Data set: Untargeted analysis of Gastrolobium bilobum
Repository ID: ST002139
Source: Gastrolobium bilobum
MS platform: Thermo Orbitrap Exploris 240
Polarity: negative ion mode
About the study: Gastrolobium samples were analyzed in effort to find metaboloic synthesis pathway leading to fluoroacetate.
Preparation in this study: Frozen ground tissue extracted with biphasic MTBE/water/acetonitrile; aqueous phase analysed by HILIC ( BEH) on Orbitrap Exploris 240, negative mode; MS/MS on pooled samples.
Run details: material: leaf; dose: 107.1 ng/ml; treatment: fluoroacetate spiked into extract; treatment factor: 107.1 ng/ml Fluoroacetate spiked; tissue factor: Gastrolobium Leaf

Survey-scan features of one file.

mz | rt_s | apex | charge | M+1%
211.1340 | 16 | 5.6e5 | - | -
314.0130 | 16 | 5.3e5 | - | -
443.2329 | 16 | 5.3e5 | - | -
374.1095 | 16 | 5.1e5 | - | -
196.0615 | 16 | 4.7e5 | - | -
291.1053 | 16 | 2.8e5 | - | -
199.0976 | 16 | 1.7e5 | - | -
283.0825 | 16 | 1.6e5 | - | -
129.0921 | 16 | 1.5e5 | - | -
323.1156 | 16 | 1.3e5 | - | -
117.0193 | 16 | 1.3e5 | - | -
241.0709 | 16 | 8.7e4 | - | -
364.0103 | 16 | 7.4e4 | - | -
338.1570 | 16 | 4.1e5 | - | -
369.1212 | 16 | 3.5e5 | - | -
211.0975 | 16 | 1.3e5 | - | -
321.1671 | 16 | 1.2e5 | - | -
320.0988 | 16 | 8.1e4 | - | -
227.0925 | 16 | 5.0e5 | - | -
382.1290 | 16 | 3.1e5 | - | -
145.0870 | 16 | 8.6e4 | - | -
207.0510 | 16 | 5.8e4 | - | -
146.9659 | 16 | 4.9e5 | - | -
279.0106 | 16 | 4.4e5 | - | -
241.0120 | 16 | 4.1e5 | - | -
219.0146 | 16 | 2.8e5 | - | -
243.0092 | 16 | 1.7e5 | - | -
369.0253 | 16 | 1.5e5 | - | -
277.1227 | 16 | 1.3e5 | - | -
261.0779 | 16 | 1.3e5 | - | -
102.9488 | 16 | 1.2e5 | - | -
157.8719 | 16 | 1.0e5 | - | -
345.9819 | 16 | 6.3e4 | - | -
152.0353 | 16 | 6.0e4 | - | -
88.0040 | 16 | 5.9e4 | - | -
178.8152 | 16 | 5.2e4 | - | -
212.8847 | 16 | 5.0e5 | - | -
136.8631 | 16 | 3.6e5 | - | -
224.9087 | 16 | 3.0e5 | - | -
168.8871 | 16 | 2.8e5 | - | -
245.8949 | 16 | 2.8e5 | - | -
239.9036 | 16 | 2.7e5 | - | -
278.0679 | 16 | 2.3e5 | - | -
339.0208 | 16 | 2.2e5 | - | -
240.9021 | 16 | 2.0e5 | - | -
155.8742 | 16 | 1.9e5 | - | -
195.9060 | 16 | 1.8e5 | - | -
280.1263 | 16 | 1.8e5 | - | -
188.9332 | 16 | 1.3e5 | - | -
188.8947 | 16 | 1.2e5 | - | -
189.9316 | 16 | 1.2e5 | - | -
199.0070 | 16 | 1.1e5 | - | -
213.9166 | 16 | 1.1e5 | - | -
159.8868 | 16 | 1.1e5 | - | -
256.0860 | 16 | 1.0e5 | - | -
435.1879 | 16 | 1.0e5 | - | -
254.0152 | 16 | 9.1e4 | - | -
356.0108 | 16 | 8.2e4 | - | -
170.8843 | 16 | 7.9e4 | - | -
242.8993 | 16 | 7.7e4 | - | -
287.0020 | 16 | 7.2e4 | - | -
138.8601 | 16 | 6.2e4 | - | -
240.0362 | 16 | 5.9e4 | - | -
122.8944 | 16 | 5.7e4 | - | -
340.8369 | 16 | 4.9e4 | - | -
210.8840 | 16 | 4.6e4 | - | -
141.8681 | 17 | 2.1e5 | - | -
213.8832 | 17 | 1.4e5 | - | -
432.1874 | 17 | 1.3e5 | - | -
336.8589 | 17 | 7.8e4 | - | -
194.9243 | 17 | 7.4e4 | - | -
349.8672 | 17 | 7.1e4 | - | -
159.8786 | 17 | 6.8e4 | - | -
277.0516 | 17 | 4.5e4 | - | -
185.8657 | 17 | 3.6e5 | - | -
143.8652 | 17 | 1.6e5 | - | -
339.8384 | 17 | 1.1e5 | - | -
386.8412 | 17 | 1.0e5 | - | -
265.8773 | 17 | 1.0e5 | - | -
210.8673 | 17 | 8.7e4 | - | -
292.8962 | 17 | 8.0e4 | - | -
407.0083 | 17 | 6.3e4 | - | -
145.9417 | 17 | 5.0e4 | - | -
291.0469 | 17 | 4.4e4 | - | -
326.0729 | 17 | 4.0e5 | - | -
164.8361 | 17 | 3.2e5 | - | -
197.8898 | 17 | 2.2e5 | - | -
377.0701 | 17 | 1.3e5 | - | -
161.8758 | 17 | 4.8e4 | - | -
316.7391 | 17 | 4.6e4 | - | -
82.9541 | 17 | 2.7e5 | - | -
366.8571 | 17 | 9.5e4 | - | -
84.9512 | 17 | 8.8e4 | - | -
165.0225 | 17 | 8.6e4 | - | -
167.9317 | 17 | 8.5e4 | - | -
226.0205 | 17 | 7.0e4 | - | -
341.8357 | 17 | 5.0e4 | - | -
158.8468 | 17 | 4.8e4 | - | -
184.9844 | 17 | 4.5e4 | - | -
216.0877 | 17 | 1.1e5 | - | -
182.8967 | 17 | 6.7e4 | - | -
66.0098 | 17 | 6.6e4 | - | -
161.0455 | 17 | 4.6e4 | - | -
166.8332 | 17 | 4.4e4 | - | -
258.9159 | 17 | 1.6e5 | - | -
175.9812 | 17 | 1.1e5 | - | -
170.8708 | 17 | 8.1e4 | - | -
237.0769 | 17 | 6.1e4 | - | -
346.1143 | 17 | 4.3e4 | - | -
100.9336 | 18 | 5.8e5 | - | -
71.0138 | 18 | 1.6e5 | - | -
329.1242 | 18 | 6.4e4 | - | -
171.0663 | 18 | 6.1e4 | - | -
232.9313 | 18 | 5.4e5 | 1 | 20
199.9813 | 18 | 1.3e5 | - | -
335.8911 | 18 | 6.7e4 | - | -
256.0409 | 18 | 4.8e4 | - | -
197.9632 | 18 | 1.7e5 | - | -
180.8996 | 18 | 1.3e5 | - | -
173.9262 | 18 | 4.0e5 | - | -
119.9470 | 18 | 5.5e4 | - | -
299.9192 | 19 | 1.0e5 | - | -
177.9032 | 19 | 6.2e4 | - | -
315.8334 | 19 | 5.3e4 | - | -
116.9285 | 19 | 2.4e5 | - | -
134.8946 | 19 | 1.8e5 | - | -
194.9058 | 19 | 1.4e5 | - | -
394.0563 | 19 | 1.1e5 | - | -
171.9469 | 19 | 9.0e4 | - | -
142.9290 | 19 | 8.7e4 | - | -
184.0615 | 19 | 7.5e4 | - | -
136.8917 | 19 | 6.0e4 | - | -
262.0852 | 19 | 5.4e4 | - | -
101.9414 | 19 | 5.2e4 | - | -
102.9320 | 19 | 4.5e4 | - | -
289.1041 | 19 | 3.1e5 | 1 | 12
145.9236 | 19 | 2.0e5 | - | -
343.2126 | 19 | 1.6e5 | 1 | 21
287.0227 | 19 | 1.2e5 | - | -
259.8162 | 19 | 1.1e5 | - | -
99.9258 | 19 | 8.1e4 | - | -
301.0904 | 19 | 7.8e4 | - | -
98.9392 | 19 | 7.6e4 | - | -
340.1015 | 19 | 6.2e4 | - | -
57.9757 | 19 | 4.9e4 | - | -
277.0672 | 19 | 4.9e4 | - | -
227.0539 | 19 | 4.5e4 | - | -
213.8793 | 19 | 1.4e5 | - | -
115.9207 | 19 | 7.9e4 | - | -
153.8686 | 19 | 7.2e4 | - | -
118.9242 | 19 | 7.0e4 | - | -
293.1762 | 19 | 6.8e4 | - | -
163.8974 | 19 | 5.9e4 | - | -
452.2139 | 19 | 4.8e4 | - | -
247.9600 | 19 | 4.5e4 | - | -
129.9364 | 19 | 2.0e5 | - | -
101.9338 | 19 | 1.6e5 | - | -
209.0223 | 19 | 5.5e4 | - | -
236.0412 | 19 | 9.0e4 | - | -
215.8767 | 19 | 5.7e4 | - | -
219.0510 | 19 | 1.7e5 | - | -
237.0616 | 19 | 1.0e5 | - | -
236.9528 | 19 | 4.9e4 | - | -
254.0518 | 20 | 7.4e4 | - | -
249.9423 | 20 | 5.9e4 | - | -
137.0356 | 20 | 2.1e5 | - | -
171.0122 | 20 | 5.4e4 | - | -
227.0328 | 20 | 5.2e4 | - | -
297.0038 | 20 | 4.8e4 | - | -
247.0071 | 20 | 1.8e5 | - | -
196.0099 | 20 | 1.1e5 | - | -
352.0675 | 20 | 8.5e4 | - | -
335.0773 | 20 | 7.4e4 | - | -
293.0878 | 20 | 5.3e4 | - | -
273.8913 | 20 | 4.8e4 | - | -
120.0315 | 20 | 1.6e5 | - | -
258.9915 | 20 | 1.0e5 | - | -
244.0438 | 20 | 8.3e4 | - | -
326.9034 | 20 | 5.8e4 | - | -
339.2000 | 20 | 4.8e4 | - | -
355.1583 | 20 | 4.6e4 | - | -
187.9418 | 20 | 5.1e5 | - | -
157.0506 | 20 | 2.3e5 | 1 | 11
289.0718 | 20 | 1.9e5 | - | -
199.9781 | 20 | 5.0e4 | - | -
382.1351 | 20 | 4.8e4 | - | -
131.0714 | 20 | 4.6e4 | - | -
309.1192 | 20 | 3.2e5 | 1 | 22
117.0557 | 20 | 9.9e4 | - | -
181.0143 | 20 | 8.6e4 | - | -
361.0886 | 20 | 4.5e4 | - | -
326.1093 | 21 | 4.6e5 | 1 | 14
299.0903 | 21 | 1.4e5 | - | -
377.1065 | 21 | 1.1e5 | - | -
188.9419 | 21 | 5.9e4 | - | -
255.9267 | 21 | 5.5e4 | - | -
102.9568 | 21 | 4.5e4 | - | -
228.9941 | 21 | 3.7e5 | - | -
311.1687 | 21 | 2.0e5 | - | -
325.1842 | 21 | 1.8e5 | - | -
297.1529 | 21 | 1.3e5 | 1 | 25
164.0353 | 21 | 6.1e4 | - | -
241.9888 | 21 | 4.4e4 | - | -
115.0037 | 21 | 5.9e5 | - | -
448.0968 | 21 | 7.7e4 | - | -
97.0659 | 21 | 6.9e4 | - | -
176.0645 | 21 | 6.3e4 | - | -
186.8642 | 21 | 4.5e4 | - | -
268.0310 | 21 | 7.2e4 | - | -
171.8315 | 21 | 6.7e4 | - | -
432.1871 | 21 | 2.7e5 | 1 | 19
415.1975 | 21 | 2.1e5 | 1 | 24
167.8367 | 21 | 1.1e5 | - | -
362.0730 | 21 | 6.4e4 | - | -
314.0129 | 21 | 5.2e4 | - | -
447.0933 | 21 | 2.7e5 | - | -
233.9295 | 21 | 1.5e5 | - | -
510.0887 | 21 | 1.1e5 | - | -
405.1687 | 21 | 5.0e4 | - | -
146.9386 | 22 | 4.6e5 | - | -
248.8871 | 22 | 4.6e4 | - | -
82.9719 | 22 | 4.5e4 | - | -
157.8718 | 22 | 4.9e4 | - | -
71.0138 | 22 | 3.6e5 | - | -
79.0176 | 22 | 5.1e4 | - | -
261.9655 | 22 | 4.5e4 | - | -
439.1610 | 22 | 9.6e4 | - | -
502.1566 | 22 | 8.5e4 | - | -
244.9756 | 22 | 7.9e4 | - | -
101.0608 | 22 | 1.5e5 | - | -
230.0282 | 22 | 1.3e5 | - | -
424.1359 | 22 | 7.6e4 | - | -
169.8340 | 22 | 1.2e5 | - | -
155.8742 | 22 | 7.9e4 | - | -
532.1670 | 22 | 4.5e4 | - | -
417.2131 | 23 | 5.6e5 | 1 | 23
421.1641 | 23 | 1.5e5 | 1 | 19
499.1795 | 23 | 1.1e5 | 1 | 29
193.0353 | 23 | 9.0e4 | - | -
210.0255 | 23 | 8.8e4 | - | -
469.1718 | 23 | 6.6e4 | - | -
213.0381 | 23 | 5.8e4 | - | -
134.8652 | 23 | 2.0e5 | - | -
407.1839 | 23 | 1.3e5 | 1 | 22
141.8681 | 23 | 8.5e4 | - | -
129.0194 | 23 | 7.8e4 | - | -
517.2655 | 23 | 7.1e4 | - | -
191.9321 | 23 | 6.5e4 | - | -
531.2444 | 23 | 5.4e4 | - | -
166.0509 | 23 | 1.7e5 | - | -
485.2005 | 23 | 1.2e5 | 1 | 31
261.0227 | 23 | 7.0e4 | - | -
346.0781 | 23 | 6.1e4 | - | -
191.0561 | 23 | 4.4e4 | - | -
275.9061 | 23 | 7.2e4 | - | -
192.8407 | 23 | 4.3e4 | - | -
136.8630 | 23 | 9.0e4 | - | -
199.9813 | 23 | 5.8e4 | - | -
396.1509 | 23 | 4.8e4 | - | -
129.9758 | 23 | 1.1e5 | - | -
199.8869 | 23 | 5.4e4 | - | -
393.1323 | 23 | 4.6e4 | - | -
185.8656 | 24 | 1.4e5 | - | -
420.1513 | 24 | 4.4e5 | 1 | 18
403.1612 | 24 | 1.7e5 | 1 | 24
319.1664 | 24 | 5.7e4 | - | -
182.0458 | 24 | 4.8e4 | - | -
143.0350 | 24 | 4.4e4 | - | -
249.1530 | 24 | 9.6e4 | - | -
394.1718 | 24 | 6.7e4 | - | -
289.1043 | 24 | 4.7e4 | - | -
265.8773 | 24 | 4.4e4 | - | -
100.9336 | 24 | 5.9e5 | - | -
363.1199 | 24 | 2.3e5 | 1 | 22
120.0316 | 24 | 1.4e5 | - | -
346.1146 | 24 | 1.2e5 | - | -
363.1052 | 24 | 5.2e4 | - | -
171.0663 | 24 | 5.1e4 | - | -
124.9840 | 24 | 5.3e5 | - | -
213.8834 | 24 | 2.1e5 | - | -
196.8532 | 24 | 1.2e5 | - | -
250.0567 | 24 | 4.4e4 | - | -
257.8192 | 24 | 5.8e5 | - | -
186.8976 | 24 | 3.2e5 | - | -
168.8871 | 24 | 1.8e5 | - | -
292.8963 | 24 | 1.3e5 | - | -
366.8573 | 24 | 9.9e4 | - | -
163.9288 | 24 | 6.8e4 | - | -
377.1817 | 24 | 6.1e4 | - | -
122.8944 | 24 | 4.8e4 | - | -
212.8847 | 24 | 4.2e5 | - | -
259.8160 | 24 | 2.1e5 | - | -
197.8079 | 24 | 1.6e5 | - | -
199.8052 | 24 | 1.1e5 | - | -
382.1620 | 24 | 8.7e4 | - | -
170.8843 | 24 | 7.2e4 | - | -
198.8507 | 24 | 4.9e4 | - | -
287.0885 | 25 | 8.7e4 | - | -
304.0771 | 25 | 4.2e5 | 1 | 27
224.8270 | 25 | 1.9e5 | - | -
168.0415 | 25 | 1.7e5 | - | -
231.0372 | 25 | 1.4e5 | - | -
237.8864 | 25 | 1.2e5 | - | -
103.9206 | 25 | 9.2e4 | - | -
188.8947 | 25 | 9.0e4 | - | -
283.9888 | 25 | 6.4e4 | - | -
426.1156 | 25 | 3.3e5 | 1 | 20
337.8787 | 25 | 7.2e4 | - | -
227.0616 | 25 | 7.0e4 | - | -
209.9491 | 25 | 6.4e4 | - | -
334.8835 | 25 | 6.3e4 | - | -
180.9189 | 25 | 6.1e4 | - | -
208.0323 | 25 | 5.9e4 | - | -
303.0834 | 25 | 5.4e4 | - | -
194.9058 | 25 | 1.8e5 | - | -
273.8835 | 25 | 1.6e5 | - | -
149.9134 | 25 | 1.5e5 | - | -
316.9211 | 25 | 1.1e5 | - | -
261.8745 | 25 | 7.4e4 | - | -
188.9039 | 25 | 5.7e4 | - | -
294.8968 | 25 | 5.1e4 | - | -
165.0192 | 25 | 5.9e5 | 1 | 10
309.8601 | 25 | 5.1e5 | 1 | 13
231.9428 | 25 | 4.4e5 | - | -
246.8951 | 25 | 2.7e5 | - | -
162.9138 | 25 | 1.7e5 | - | -
63.9926 | 25 | 1.6e5 | - | -
247.8992 | 25 | 1.1e5 | - | -
382.8395 | 25 | 1.1e5 | - | -
278.8650 | 25 | 8.3e4 | - | -
211.9213 | 25 | 6.1e4 | - | -
146.0347 | 25 | 6.0e4 | - | -
268.0148 | 25 | 5.6e4 | - | -
333.8993 | 25 | 5.6e4 | - | -
249.9971 | 25 | 5.2e4 | - | -
276.8680 | 25 | 2.5e5 | - | -
385.8478 | 25 | 1.4e5 | - | -
186.9058 | 25 | 1.0e5 | - | -
62.9854 | 25 | 9.4e4 | - | -
159.9191 | 25 | 8.9e4 | - | -
369.8716 | 25 | 6.8e4 | - | -
222.9134 | 25 | 4.9e4 | - | -
135.8948 | 25 | 4.8e4 | - | -
193.9107 | 26 | 1.4e5 | - | -
169.0215 | 26 | 1.2e5 | - | -
303.8867 | 26 | 1.1e5 | - | -
228.9047 | 26 | 9.2e4 | - | -
352.9923 | 26 | 8.4e4 | - | -
174.0408 | 26 | 6.1e4 | - | -
260.8975 | 26 | 5.7e4 | - | -
307.8646 | 26 | 5.5e4 | - | -
258.9018 | 26 | 5.4e4 | - | -
368.8580 | 26 | 5.4e4 | - | -
315.9304 | 26 | 2.9e5 | - | -
251.8458 | 26 | 2.3e5 | - | -
311.8570 | 26 | 2.2e5 | - | -
286.8967 | 26 | 1.4e5 | - | -
68.0016 | 26 | 1.3e5 | - | -
332.8952 | 26 | 1.2e5 | - | -
405.0372 | 26 | 1.1e5 | - | -
438.2345 | 26 | 9.5e4 | - | -
201.9062 | 26 | 8.0e4 | - | -
233.8789 | 26 | 5.8e4 | - | -
373.8086 | 26 | 5.3e4 | - | -
202.9289 | 26 | 4.9e4 | - | -
304.0866 | 26 | 4.7e5 | - | -
259.8777 | 26 | 1.9e5 | - | -
159.8869 | 26 | 1.5e5 | - | -
246.9273 | 26 | 9.9e4 | - | -
365.8493 | 26 | 8.8e4 | - | -
191.0198 | 26 | 8.5e4 | - | -
50.0224 | 26 | 8.5e4 | - | -
411.1192 | 26 | 8.3e4 | - | -
197.8522 | 26 | 7.0e4 | - | -
60.4752 | 26 | 6.1e4 | - | -
265.9120 | 26 | 5.2e5 | - | -
433.2080 | 26 | 4.7e5 | 1 | 23
247.9175 | 26 | 2.1e5 | - | -
197.9065 | 26 | 8.3e4 | - | -
510.1121 | 26 | 6.2e4 | - | -
121.0295 | 26 | 6.1e4 | - | -
183.0371 | 26 | 5.7e5 | - | -
249.8489 | 26 | 3.2e5 | - | -
288.9114 | 26 | 2.0e5 | - | -
284.8381 | 26 | 1.6e5 | - | -
103.9207 | 26 | 9.7e4 | - | -
227.0583 | 26 | 9.5e4 | - | -
269.9064 | 26 | 6.9e4 | - | -
234.8557 | 26 | 6.2e4 | - | -
296.9345 | 26 | 4.7e4 | - | -
226.8695 | 26 | 4.7e4 | - | -
326.9616 | 26 | 4.6e4 | - | -
290.0703 | 26 | 9.3e4 | - | -
378.1407 | 26 | 5.7e4 | - | -
250.9199 | 26 | 4.7e4 | - | -
263.0158 | 27 | 1.4e5 | - | -
232.8586 | 27 | 1.0e5 | - | -
244.9761 | 27 | 8.4e4 | - | -
246.8645 | 27 | 6.8e4 | - | -
382.1356 | 27 | 6.3e4 | - | -
